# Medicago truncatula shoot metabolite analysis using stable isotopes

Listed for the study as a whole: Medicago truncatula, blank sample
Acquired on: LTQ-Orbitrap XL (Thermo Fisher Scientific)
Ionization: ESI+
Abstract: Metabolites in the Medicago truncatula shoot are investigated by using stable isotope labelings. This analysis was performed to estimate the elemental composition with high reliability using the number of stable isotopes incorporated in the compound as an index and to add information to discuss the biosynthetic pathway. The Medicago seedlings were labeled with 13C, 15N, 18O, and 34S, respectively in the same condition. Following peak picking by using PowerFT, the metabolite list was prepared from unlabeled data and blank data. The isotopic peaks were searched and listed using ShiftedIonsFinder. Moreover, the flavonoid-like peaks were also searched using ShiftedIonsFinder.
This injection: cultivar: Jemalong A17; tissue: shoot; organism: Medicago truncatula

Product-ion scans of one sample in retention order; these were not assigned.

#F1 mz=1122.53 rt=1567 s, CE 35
M/Z|Height
619.50|8.3
699.49|7.6
758.06|13.2
778.04|21.0
790.32|7.3
878.01|36.2
879.12|10.4
889.92|14.5
990.15|100.0
991.12|10.5

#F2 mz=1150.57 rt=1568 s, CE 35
M/Z|Height
409.47|17.0
437.47|22.9
455.35|51.4
473.43|100.0
501.27|51.7
519.09|15.7
631.13|16.2
647.36|24.2
973.41|19.8
974.45|28.0

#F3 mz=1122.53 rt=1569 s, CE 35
M/Z|Height
455.29|28.8
473.19|95.4
501.23|35.6
519.18|55.0
631.04|20.3
665.10|100.0
694.99|26.4
822.86|20.2
840.72|88.5
972.69|25.0

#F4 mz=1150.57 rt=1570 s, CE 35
M/Z|Height
391.39|18.4
409.45|23.1
427.39|19.7
437.34|28.4
455.24|44.4
473.24|100.0
501.23|42.0
647.46|19.4
973.45|22.8
974.43|20.6

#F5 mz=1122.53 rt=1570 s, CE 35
M/Z|Height
407.47|47.0
473.18|83.8
501.49|30.4
518.95|100.0
664.59|37.7
796.86|34.0
890.99|56.9
896.62|53.2
970.63|30.6
1105.52|34.0

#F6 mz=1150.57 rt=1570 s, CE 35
M/Z|Height
409.23|16.9
427.33|17.2
437.29|22.6
455.20|51.5
456.38|12.7
473.20|100.0
501.23|49.0
518.99|14.8
647.41|22.9
974.48|30.3

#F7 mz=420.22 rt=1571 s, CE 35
M/Z|Height
207.17|4.7
217.13|4.6
235.05|100.0
253.11|74.8
271.05|22.6
338.29|4.7
339.14|15.3
356.93|81.1
374.97|36.0

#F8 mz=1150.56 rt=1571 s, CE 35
M/Z|Height
409.43|21.9
437.27|25.4
455.25|56.5
473.23|100.0
501.20|57.4
519.03|16.3
583.24|18.6
647.37|20.2
665.17|18.2
973.42|17.9

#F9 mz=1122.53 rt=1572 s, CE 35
M/Z|Height
687.89|24.3
766.40|25.2
767.42|23.3
870.16|16.4
878.04|15.9
879.04|44.1
890.14|46.4
891.20|29.8
990.02|100.0
991.09|66.5

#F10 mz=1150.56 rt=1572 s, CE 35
M/Z|Height
391.35|13.9
409.30|21.4
427.25|15.1
437.29|22.0
455.26|44.2
473.18|100.0
501.21|37.4
518.99|14.8
647.36|22.1
974.51|29.3

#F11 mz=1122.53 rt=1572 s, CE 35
M/Z|Height
454.84|100.0
473.02|60.3
501.25|77.5
516.90|68.9
792.43|74.0
828.29|55.5
840.87|72.3
879.26|79.7
992.18|75.9
1122.75|57.0

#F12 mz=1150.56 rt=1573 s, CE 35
M/Z|Height
438.46|30.5
455.25|35.9
456.32|68.8
473.22|100.0
474.37|76.4
475.34|23.9
501.31|36.1
502.34|34.4
648.35|22.0
976.40|32.8

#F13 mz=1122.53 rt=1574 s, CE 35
M/Z|Height
455.34|33.7
473.34|91.2
501.43|32.8
518.58|25.6
519.21|47.5
647.27|23.6
665.17|100.0
694.95|26.1
797.00|23.0
840.95|76.4

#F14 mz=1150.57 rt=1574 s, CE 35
M/Z|Height
409.46|25.8
437.29|33.7
455.34|56.4
472.73|19.9
473.37|100.0
501.44|45.9
583.18|19.6
647.44|23.2
973.46|36.2
974.47|31.2

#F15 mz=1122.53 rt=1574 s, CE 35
M/Z|Height
447.27|52.6
517.40|52.3
614.36|47.9
666.51|49.6
713.61|58.8
867.19|51.3
901.72|65.7
1058.55|51.0
1060.83|47.6
1122.93|100.0

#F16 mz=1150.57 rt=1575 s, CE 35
M/Z|Height
391.27|14.4
409.38|18.2
427.46|17.1
437.32|22.2
455.24|55.3
473.19|100.0
501.22|50.0
647.32|23.2
664.98|14.5
974.47|24.6

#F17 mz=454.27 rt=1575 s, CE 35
M/Z|Height
317.03|6.5
335.05|51.3
352.97|100.0
408.88|31.4

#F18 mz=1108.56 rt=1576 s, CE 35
M/Z|Height
455.22|31.3
473.17|66.9
501.32|41.4
519.09|38.2
619.10|30.0
647.36|33.9
665.03|100.0
796.90|47.3
827.07|32.0
958.76|61.9

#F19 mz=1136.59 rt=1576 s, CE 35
M/Z|Height
409.32|17.9
437.38|26.7
455.26|44.3
473.24|100.0
501.17|45.9
583.18|15.8
619.04|16.8
647.30|35.3
725.47|50.6
726.53|33.2

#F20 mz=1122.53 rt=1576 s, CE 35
M/Z|Height
518.34|10.0
665.04|10.6
666.08|11.7
778.18|16.5
853.70|12.9
878.19|47.9
889.96|15.6
891.92|12.5
936.32|11.2
990.09|100.0

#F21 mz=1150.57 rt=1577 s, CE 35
M/Z|Height
409.45|18.4
427.37|20.3
437.28|25.8
455.26|65.7
473.29|100.0
501.29|44.7
647.51|24.9
665.19|19.4
973.40|31.3
974.51|29.1

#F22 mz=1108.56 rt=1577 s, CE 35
M/Z|Height
413.14|34.7
454.89|44.0
493.06|53.0
519.17|100.0
629.50|36.2
643.29|45.3
648.08|45.5
776.87|47.1
1059.53|68.2
1078.97|67.9

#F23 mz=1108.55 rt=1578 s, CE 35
M/Z|Height
455.18|21.6
473.25|64.9
501.26|21.6
519.04|30.3
618.91|25.4
647.39|24.7
664.98|100.0
796.93|36.7
826.81|32.6
958.79|41.6

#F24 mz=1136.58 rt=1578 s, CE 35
M/Z|Height
409.32|17.3
427.39|18.8
437.42|22.0
455.30|54.8
473.19|100.0
501.20|47.0
619.00|16.8
647.32|31.8
665.07|16.9
725.55|19.2

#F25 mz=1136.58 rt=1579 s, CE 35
M/Z|Height
409.36|22.7
427.27|18.5
437.34|23.5
455.25|49.7
456.24|17.7
473.25|100.0
474.32|18.3
501.36|50.0
647.35|28.4
726.41|19.7

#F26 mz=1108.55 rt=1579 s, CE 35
M/Z|Height
455.22|50.3
781.13|35.3
839.39|78.2
943.80|61.8
958.81|32.4
1055.29|53.0
1065.47|59.8
1077.49|28.8
1090.86|42.9
1096.90|100.0

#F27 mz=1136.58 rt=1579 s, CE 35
M/Z|Height
438.32|25.6
455.03|44.8
456.24|68.0
457.38|24.5
473.21|90.1
474.24|100.0
475.26|41.8
501.31|38.4
502.30|47.7
583.84|31.1

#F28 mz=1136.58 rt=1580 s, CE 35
M/Z|Height
391.41|17.4
409.31|18.7
437.25|17.1
455.23|50.7
473.22|100.0
501.25|51.2
583.30|14.4
619.06|17.3
647.36|37.3
664.97|14.0

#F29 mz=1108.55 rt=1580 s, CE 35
M/Z|Height
718.73|89.0
863.85|72.5
939.34|64.9
958.72|53.4
1040.73|100.0
1090.63|15.2

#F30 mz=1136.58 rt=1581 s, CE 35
M/Z|Height
409.36|19.9
427.35|14.0
437.38|23.4
455.36|54.4
473.24|100.0
501.22|45.9
583.19|16.9
619.00|15.0
647.28|32.7
665.06|17.5

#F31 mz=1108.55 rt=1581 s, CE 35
M/Z|Height
547.18|45.6
618.87|44.8
647.59|67.2
650.61|87.4
779.11|44.1
929.28|57.8
952.65|40.8
958.70|100.0
979.72|40.6
1023.66|53.3

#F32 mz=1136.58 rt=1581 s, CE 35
M/Z|Height
428.46|28.3
437.19|27.6
455.31|41.9
456.29|58.5
457.24|36.1
473.20|80.1
474.19|100.0
475.26|54.8
502.32|50.7
727.35|30.3

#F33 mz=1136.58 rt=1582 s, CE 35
M/Z|Height
409.46|20.9
427.35|19.7
437.32|20.3
455.20|56.2
456.28|14.2
473.28|100.0
474.39|13.5
501.30|49.2
647.32|36.6
665.15|20.1

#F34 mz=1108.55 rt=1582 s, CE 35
M/Z|Height
403.25|29.7
810.18|32.1
904.07|40.6
951.89|83.6
994.81|100.0
997.47|45.7
1079.71|35.1

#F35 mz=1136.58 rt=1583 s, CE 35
M/Z|Height
391.26|12.3
409.31|13.0
427.24|12.5
437.28|20.2
455.21|48.0
473.23|100.0
501.29|35.4
618.95|17.7
647.36|32.1
664.96|14.2

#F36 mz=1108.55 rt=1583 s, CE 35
M/Z|Height
359.31|60.7
455.27|95.9
519.34|75.0
665.31|56.6
860.93|68.5
863.33|100.0
883.48|50.8
914.31|56.5
994.73|74.0
1080.77|63.6

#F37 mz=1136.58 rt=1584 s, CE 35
M/Z|Height
455.39|32.3
456.24|56.4
457.41|37.7
473.23|100.0
474.33|93.9
475.33|46.9
501.29|49.3
502.27|38.5
648.60|39.0
728.53|24.4

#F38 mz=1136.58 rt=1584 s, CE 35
M/Z|Height
409.30|21.8
427.35|19.2
437.30|25.4
455.36|43.2
473.16|100.0
501.25|49.0
583.27|16.6
619.11|17.1
647.31|38.0
665.09|19.0

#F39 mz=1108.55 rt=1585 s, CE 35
M/Z|Height
739.88|41.5
878.18|100.0

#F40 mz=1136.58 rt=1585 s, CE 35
M/Z|Height
391.36|13.1
409.37|16.7
437.41|21.4
455.27|49.4
473.18|100.0
501.27|43.8
619.20|14.4
647.36|32.1
665.02|20.2
726.39|16.4

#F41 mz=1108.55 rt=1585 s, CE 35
M/Z|Height
647.27|76.7
665.22|56.0
771.73|67.5
917.18|63.6
928.12|63.2
958.61|52.3
1009.54|88.2
1047.31|54.5
1090.09|65.3
1091.55|100.0

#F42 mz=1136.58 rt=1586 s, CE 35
M/Z|Height
427.35|29.4
455.29|44.8
456.30|52.3
473.29|100.0
474.30|83.9
475.37|53.9
501.37|39.7
502.44|53.8
648.40|48.4
649.44|36.9

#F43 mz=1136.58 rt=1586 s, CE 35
M/Z|Height
409.26|21.1
437.34|22.5
455.21|42.3
473.17|100.0
501.25|37.4
583.17|17.5
619.14|19.9
647.35|28.1
665.07|19.1
725.41|21.2

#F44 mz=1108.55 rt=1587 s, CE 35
M/Z|Height
417.17|51.3
455.74|50.1
487.39|41.4
882.42|45.0
910.35|42.3
992.20|46.4
997.20|39.7
1064.44|100.0
1072.31|90.3
1089.75|54.6

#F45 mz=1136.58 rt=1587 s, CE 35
M/Z|Height
409.42|17.3
427.36|15.9
437.32|21.5
455.26|57.0
473.19|100.0
501.26|48.0
619.15|16.8
647.44|35.1
665.19|18.1
726.41|26.6

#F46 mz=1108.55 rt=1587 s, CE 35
M/Z|Height
415.18|89.7
503.50|92.1
529.26|52.8
578.23|48.9
665.35|81.2
979.64|100.0
1041.16|83.9
1077.51|47.1
1085.03|72.9
1091.38|81.0

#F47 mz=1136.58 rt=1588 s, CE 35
M/Z|Height
455.29|49.4
456.33|64.6
457.35|35.9
473.28|78.9
474.19|100.0
475.32|59.3
501.30|45.6
502.21|45.7
649.38|37.7
800.44|50.3

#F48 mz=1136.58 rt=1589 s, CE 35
M/Z|Height
427.27|18.1
437.42|21.3
455.26|49.5
473.17|100.0
501.29|36.2
583.20|16.5
618.93|19.6
647.33|37.8
665.05|15.0
725.43|19.1

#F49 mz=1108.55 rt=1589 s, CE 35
M/Z|Height
748.45|50.9
838.49|33.5
946.25|27.6
965.71|28.1
1040.31|29.4
1040.91|100.0
1048.01|26.7
1054.38|34.5
1062.56|30.7
1076.37|32.7

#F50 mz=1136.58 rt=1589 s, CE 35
M/Z|Height
409.30|19.5
427.29|18.8
437.41|20.4
455.25|54.8
473.22|100.0
501.22|51.0
583.26|18.4
619.04|23.7
647.38|39.0
665.13|20.3

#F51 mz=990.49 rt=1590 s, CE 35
M/Z|Height
425.55|49.7
472.60|54.1
483.11|48.3
487.76|83.6
501.19|100.0
580.88|68.8
659.16|73.5
669.11|86.4
833.19|62.7
957.22|46.4

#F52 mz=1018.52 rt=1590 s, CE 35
M/Z|Height
409.41|24.3
437.40|22.0
455.43|54.5
473.35|100.0
501.37|59.3
563.45|47.1
564.45|31.2
647.46|21.4
841.50|43.8
842.33|40.1

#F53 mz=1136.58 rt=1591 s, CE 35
M/Z|Height
409.41|24.1
427.27|21.7
437.36|23.4
455.18|52.3
473.26|100.0
501.23|57.3
583.21|20.3
619.05|22.3
647.36|47.4
664.97|25.9

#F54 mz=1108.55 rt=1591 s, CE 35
M/Z|Height
371.23|33.6
448.49|30.8
813.44|58.6
928.52|48.7
950.20|59.1
1019.78|98.4
1040.38|67.9
1046.35|66.4
1063.52|60.2
1090.38|100.0

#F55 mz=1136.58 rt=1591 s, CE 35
M/Z|Height
409.34|18.0
437.28|23.0
455.27|53.7
473.20|100.0
501.23|50.4
583.29|16.9
619.08|17.2
647.40|36.9
665.04|20.8
726.40|23.4

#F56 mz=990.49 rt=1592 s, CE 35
M/Z|Height
501.31|40.4
531.26|46.6
543.61|40.8
638.18|56.5
804.06|41.0
927.51|52.4
944.57|35.9
945.64|100.0
970.60|49.4
972.35|43.0

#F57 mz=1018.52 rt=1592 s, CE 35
M/Z|Height
409.39|23.9
427.36|24.5
455.36|36.0
473.19|100.0
501.24|56.1
563.43|46.4
564.47|45.7
647.33|31.8
841.51|31.8
842.45|59.9

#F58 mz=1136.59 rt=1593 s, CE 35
M/Z|Height
409.35|24.8
427.39|19.3
437.35|23.1
455.23|59.2
473.16|100.0
501.31|45.8
583.21|24.3
647.37|37.7
665.05|24.4
725.39|32.1

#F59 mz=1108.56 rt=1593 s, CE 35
M/Z|Height
377.43|26.8
439.10|33.0
615.33|34.4
701.50|34.7
719.38|26.6
908.48|38.3
928.16|70.5
1040.52|61.5
1064.43|29.0
1090.56|100.0

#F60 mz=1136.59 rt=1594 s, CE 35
M/Z|Height
409.33|24.4
437.24|23.6
455.18|55.7
473.26|100.0
501.34|49.5
619.12|22.4
647.34|42.8
664.99|23.8
725.44|22.0
726.43|45.2

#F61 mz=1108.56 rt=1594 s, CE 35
M/Z|Height
756.95|97.8
782.33|53.9
861.03|78.4
929.18|48.0
933.63|46.0
944.58|100.0
946.75|50.0
980.28|76.4
1040.41|61.8
1073.46|82.0

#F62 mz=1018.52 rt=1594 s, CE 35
M/Z|Height
409.56|30.8
453.54|28.0
455.27|51.0
471.16|31.2
473.36|100.0
501.24|52.1
563.37|99.7
564.43|51.6
841.45|58.8
842.44|61.5

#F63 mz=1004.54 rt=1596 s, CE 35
M/Z|Height
409.40|6.7
427.32|8.7
437.27|9.1
455.37|23.2
473.34|39.9
501.17|19.6
647.39|17.5
665.15|6.8
725.47|100.0
726.53|51.6

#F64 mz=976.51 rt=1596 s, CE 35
M/Z|Height
437.15|36.0
440.44|49.3
449.18|33.8
455.23|50.8
549.45|41.7
677.61|37.7
783.66|44.2
784.74|44.1
838.37|51.0
959.26|100.0

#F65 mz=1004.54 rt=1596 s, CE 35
M/Z|Height
455.28|36.4
473.13|79.1
501.28|37.2
583.23|17.2
619.14|23.0
647.37|39.7
665.15|20.2
725.42|39.5
726.49|100.0
727.45|28.7

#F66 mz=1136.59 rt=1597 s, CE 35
M/Z|Height
391.40|23.3
409.30|25.4
427.34|23.2
437.42|24.3
455.37|54.0
473.21|100.0
501.26|52.1
583.16|19.3
647.41|29.3
726.45|15.7

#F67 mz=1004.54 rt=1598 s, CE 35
M/Z|Height
409.32|18.3
437.27|17.9
455.27|49.3
473.13|100.0
501.31|52.8
619.16|19.2
647.28|43.5
665.10|22.7
725.44|53.7
726.39|22.8

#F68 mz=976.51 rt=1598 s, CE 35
M/Z|Height
341.13|58.9
503.30|69.7
519.17|65.5
665.40|48.2
687.43|74.3
721.84|92.8
802.27|100.0
929.89|81.2
958.26|50.0
959.46|62.6

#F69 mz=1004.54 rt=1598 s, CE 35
M/Z|Height
409.38|20.5
455.29|52.3
473.18|100.0
501.31|58.6
619.10|25.4
647.31|34.5
665.02|25.5
725.43|33.9
726.42|73.8
727.52|24.2

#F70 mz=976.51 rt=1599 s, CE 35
M/Z|Height
439.48|41.3
504.57|67.6
637.76|64.3
665.05|46.0
760.47|71.0
815.33|61.4
914.99|64.6
945.40|100.0
958.67|97.1
959.34|96.6

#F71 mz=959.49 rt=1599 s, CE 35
M/Z|Height
540.57|65.4
596.16|22.4
686.55|23.2
768.51|29.3
791.94|18.3
834.41|40.6
840.55|26.5
915.66|100.0
927.00|25.0
941.92|60.0

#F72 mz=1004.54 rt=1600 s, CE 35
M/Z|Height
391.35|15.9
409.25|17.3
437.29|27.2
455.22|49.2
473.19|100.0
501.33|57.2
618.98|25.7
647.51|39.5
725.41|45.1
726.48|20.4

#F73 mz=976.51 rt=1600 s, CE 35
M/Z|Height
393.10|41.1
467.45|79.2
473.43|36.2
483.29|43.1
643.46|40.6
688.96|70.5
781.33|35.1
930.90|37.4
958.27|35.5
959.40|100.0

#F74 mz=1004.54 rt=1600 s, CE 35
M/Z|Height
437.31|26.3
455.30|53.9
456.35|26.8
473.32|100.0
474.27|52.0
501.27|47.9
502.33|28.6
647.35|32.8
648.35|31.4
726.50|40.4

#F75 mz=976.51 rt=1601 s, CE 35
M/Z|Height
397.14|22.4
584.66|22.6
591.21|41.2
665.44|58.4
779.33|21.2
796.60|47.3
834.42|25.8
932.19|28.5
959.24|100.0
964.15|35.1

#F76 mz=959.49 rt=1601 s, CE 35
M/Z|Height
515.39|40.3
607.19|39.3
612.37|40.9
791.34|59.5
821.80|74.8
826.86|100.0
897.32|54.0
915.62|65.5
923.53|76.8
927.56|55.2

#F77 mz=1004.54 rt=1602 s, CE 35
M/Z|Height
437.50|21.4
455.31|56.5
473.21|100.0
501.28|38.5
583.11|14.3
618.87|18.8
647.35|43.7
665.02|22.4
725.42|80.5
726.44|33.7

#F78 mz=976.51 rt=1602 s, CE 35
M/Z|Height
408.96|41.4
456.48|48.7
457.26|41.5
567.08|33.5
633.81|37.7
783.33|32.5
867.81|47.7
930.53|51.9
944.17|38.3
958.34|100.0

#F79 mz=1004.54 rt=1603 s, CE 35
M/Z|Height
427.38|12.5
437.34|15.3
455.42|28.4
473.21|69.5
501.31|26.0
619.14|15.8
647.43|27.7
725.52|36.6
726.51|100.0
727.59|26.8

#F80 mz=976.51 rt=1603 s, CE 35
M/Z|Height
488.19|42.5
801.34|40.4
872.34|55.4
874.62|38.7
889.45|41.2
893.15|49.7
914.31|40.5
933.41|95.5
945.37|66.4
959.10|100.0

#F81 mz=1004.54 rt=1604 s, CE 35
M/Z|Height
325.32|26.8
455.42|40.3
456.39|37.7
473.21|64.4
474.13|49.2
502.20|39.1
649.45|27.0
726.57|51.3
727.47|76.2
728.45|100.0

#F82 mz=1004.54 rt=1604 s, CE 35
M/Z|Height
437.44|17.4
455.24|47.1
473.18|81.1
501.18|36.3
583.23|19.4
619.01|18.1
647.40|38.1
665.05|23.8
725.45|100.0
726.47|32.8

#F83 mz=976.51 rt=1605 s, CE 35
M/Z|Height
410.59|27.5
427.46|41.9
455.42|29.9
456.33|39.1
591.24|30.0
727.58|29.8
790.30|48.3
799.83|59.3
931.63|100.0
958.40|95.3

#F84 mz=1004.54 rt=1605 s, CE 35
M/Z|Height
409.25|4.0
427.40|6.1
455.39|11.8
473.33|28.4
501.28|12.9
647.44|13.1
665.11|6.8
725.59|48.8
726.46|100.0
727.42|24.7

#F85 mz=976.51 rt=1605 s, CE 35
M/Z|Height
473.05|29.0
537.44|21.0
580.22|23.1
711.48|28.0
719.08|26.9
805.37|26.0
931.30|100.0
932.99|23.1
933.70|33.2
959.23|41.9

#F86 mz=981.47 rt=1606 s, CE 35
M/Z|Height
703.45|100.0

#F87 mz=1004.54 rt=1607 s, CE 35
M/Z|Height
409.29|6.2
427.40|4.7
437.30|11.0
455.20|16.7
473.35|31.3
501.34|23.3
583.22|7.4
647.39|15.1
725.42|100.0
726.48|58.7

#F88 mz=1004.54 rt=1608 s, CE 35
M/Z|Height
409.29|11.2
427.36|9.0
437.47|13.9
455.44|14.4
473.20|50.2
501.28|22.3
647.30|14.8
725.50|43.9
726.44|100.0
727.60|38.2

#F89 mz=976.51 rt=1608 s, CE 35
M/Z|Height
507.32|37.5
563.79|58.4
785.47|38.5
792.28|46.4
815.24|100.0
835.41|46.5
930.91|66.3
933.66|72.6
959.60|97.8
960.82|36.7

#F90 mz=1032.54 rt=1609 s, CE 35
M/Z|Height
409.34|29.1
437.36|37.9
455.30|100.0
473.25|34.1
501.31|60.1
725.28|25.3
742.85|25.3
771.27|28.7
789.25|42.2
807.26|28.7

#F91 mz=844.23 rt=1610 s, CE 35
M/Z|Height
574.17|100.0
658.80|38.5
681.54|40.0
800.21|44.8
801.62|32.7
807.26|48.4
812.50|39.7
825.40|28.3
826.28|63.5
834.69|52.2

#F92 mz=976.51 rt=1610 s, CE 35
M/Z|Height
337.19|27.5
421.42|31.8
509.28|27.5
529.37|65.3
655.27|31.9
800.28|70.7
913.48|33.5
920.00|40.1
932.36|100.0
958.56|31.3

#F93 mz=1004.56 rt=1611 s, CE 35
M/Z|Height
409.40|9.7
455.28|31.3
473.45|35.6
501.46|19.3
583.20|9.1
646.88|9.5
647.51|15.1
664.94|10.0
725.40|100.0
726.46|70.8

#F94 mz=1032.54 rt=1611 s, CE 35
M/Z|Height
391.38|25.7
409.38|31.8
437.35|37.1
455.25|100.0
473.20|49.7
501.28|61.8
725.32|31.9
743.22|39.7
789.22|43.1
807.25|26.0

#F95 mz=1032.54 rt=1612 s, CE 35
M/Z|Height
437.34|42.7
455.36|100.0
473.18|46.8
501.30|67.9
725.26|33.8
743.11|38.3
761.20|24.1
771.29|30.2
789.24|44.7
807.16|36.6

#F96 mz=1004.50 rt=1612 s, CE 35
M/Z|Height
437.49|6.9
455.45|16.3
473.27|35.1
501.37|22.4
619.13|6.8
647.43|12.0
725.42|100.0
726.47|82.9
960.21|14.9
986.59|8.0

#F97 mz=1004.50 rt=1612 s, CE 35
M/Z|Height
455.33|32.3
472.96|56.8
501.31|33.9
583.50|20.1
601.37|26.1
647.84|25.7
726.53|100.0
727.51|49.3
961.33|23.1
973.38|29.4

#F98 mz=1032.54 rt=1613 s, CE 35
M/Z|Height
392.47|45.0
437.41|46.5
438.49|68.3
455.36|100.0
456.35|91.0
457.32|89.9
473.42|42.3
503.43|56.8
763.24|56.4
791.47|75.0

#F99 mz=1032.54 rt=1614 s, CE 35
M/Z|Height
409.33|26.2
437.31|36.9
455.30|100.0
473.29|41.3
501.22|62.5
743.16|39.7
761.05|35.3
771.13|22.7
789.17|38.4
807.20|20.8

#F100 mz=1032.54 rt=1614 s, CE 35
M/Z|Height
409.34|28.6
437.33|44.1
455.32|100.0
473.21|45.5
501.27|59.8
725.17|27.5
743.20|32.2
771.25|28.0
789.16|43.1
807.10|34.3

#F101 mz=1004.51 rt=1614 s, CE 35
M/Z|Height
427.34|11.2
455.27|20.9
473.19|25.5
501.37|8.7
583.01|12.3
647.50|13.1
725.52|100.0
726.55|50.8
959.47|13.8
960.45|9.7

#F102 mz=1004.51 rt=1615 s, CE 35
M/Z|Height
410.39|31.7
437.34|32.4
455.24|26.8
473.20|60.4
501.46|47.0
726.45|100.0
727.47|40.1
734.61|49.9
973.18|76.0
987.13|32.6

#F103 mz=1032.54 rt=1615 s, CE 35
M/Z|Height
437.36|71.7
455.26|92.3
456.36|100.0
457.35|44.4
501.28|61.8
502.27|62.8
743.97|49.2
745.21|53.1
762.10|43.9
772.40|52.1

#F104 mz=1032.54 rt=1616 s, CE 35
M/Z|Height
409.35|30.1
437.28|48.1
455.36|100.0
473.13|46.9
501.24|64.8
725.22|33.7
743.16|42.3
761.09|29.3
771.31|27.5
789.22|52.2

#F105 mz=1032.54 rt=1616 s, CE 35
M/Z|Height
409.32|39.2
437.24|50.6
455.36|100.0
473.20|50.7
501.16|94.5
725.31|34.7
761.01|40.8
771.14|36.3
789.34|41.5
930.53|42.9

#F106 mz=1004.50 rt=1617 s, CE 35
M/Z|Height
409.50|13.2
455.40|34.2
472.95|11.8
501.43|15.0
725.32|79.3
726.47|100.0
939.26|12.1
958.71|14.1
960.12|20.8
986.08|15.4

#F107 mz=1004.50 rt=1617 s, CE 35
M/Z|Height
456.54|37.4
473.29|62.1
618.10|29.6
627.46|41.2
647.84|37.7
725.73|41.5
726.64|100.0
727.62|40.9
961.68|33.3
972.94|38.6

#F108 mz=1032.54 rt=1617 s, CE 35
M/Z|Height
437.35|40.0
455.52|100.0
456.34|52.5
457.34|51.4
473.12|49.6
474.05|39.6
501.29|36.1
502.33|57.0
763.40|42.1
988.47|54.2

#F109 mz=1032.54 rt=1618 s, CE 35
M/Z|Height
409.38|24.7
437.26|39.7
455.27|100.0
473.28|45.0
501.26|60.1
725.34|27.9
743.24|39.6
761.10|28.4
789.27|37.5
807.13|31.5

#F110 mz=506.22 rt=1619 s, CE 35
M/Z|Height
207.26|5.9
217.25|20.2
235.13|100.0
253.15|15.3
320.99|6.9
339.09|93.6
357.08|21.2
418.34|5.6
442.99|9.9
460.94|7.4

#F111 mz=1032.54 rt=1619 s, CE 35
M/Z|Height
391.42|30.7
409.28|32.5
455.33|100.0
456.30|86.4
473.37|66.7
501.31|74.5
743.12|30.0
771.74|33.4
789.16|30.7
807.24|32.7

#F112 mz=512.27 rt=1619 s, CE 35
M/Z|Height
205.81|15.3
231.12|19.8
247.12|13.1
261.95|20.8
280.17|22.3
324.56|44.9
325.20|100.0
368.15|17.2
480.16|20.7
494.29|12.2

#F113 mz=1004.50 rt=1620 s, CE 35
M/Z|Height
408.93|19.2
473.28|34.8
509.38|15.4
555.31|12.5
656.51|11.1
725.35|100.0
726.67|50.3
959.79|14.3
960.72|16.1
986.49|13.7

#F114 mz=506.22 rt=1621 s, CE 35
M/Z|Height
217.10|21.4
235.09|95.2
236.25|14.3
253.05|19.4
339.00|100.0
340.01|13.9
357.10|21.1
417.21|33.2
442.84|15.4
461.04|20.2

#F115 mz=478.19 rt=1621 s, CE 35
M/Z|Height
235.08|30.6
253.12|7.8
339.06|100.0
357.00|39.1
442.15|14.8
442.85|55.2
460.26|7.1
460.94|59.7

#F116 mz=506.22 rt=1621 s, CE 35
M/Z|Height
217.08|14.8
235.06|100.0
236.08|15.0
253.06|17.3
321.00|8.7
339.03|96.7
340.12|13.9
357.02|22.3
442.84|14.5
460.92|6.0

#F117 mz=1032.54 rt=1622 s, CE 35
M/Z|Height
306.92|24.0
437.43|31.8
455.44|100.0
473.29|38.5
501.27|35.5
725.13|22.9
743.21|47.4
771.23|30.9
807.30|29.8
930.39|25.5

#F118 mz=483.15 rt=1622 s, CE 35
M/Z|Height
291.28|12.0
335.22|53.4
353.27|4.6
379.23|34.1
395.29|24.8
397.25|17.1
439.27|100.0
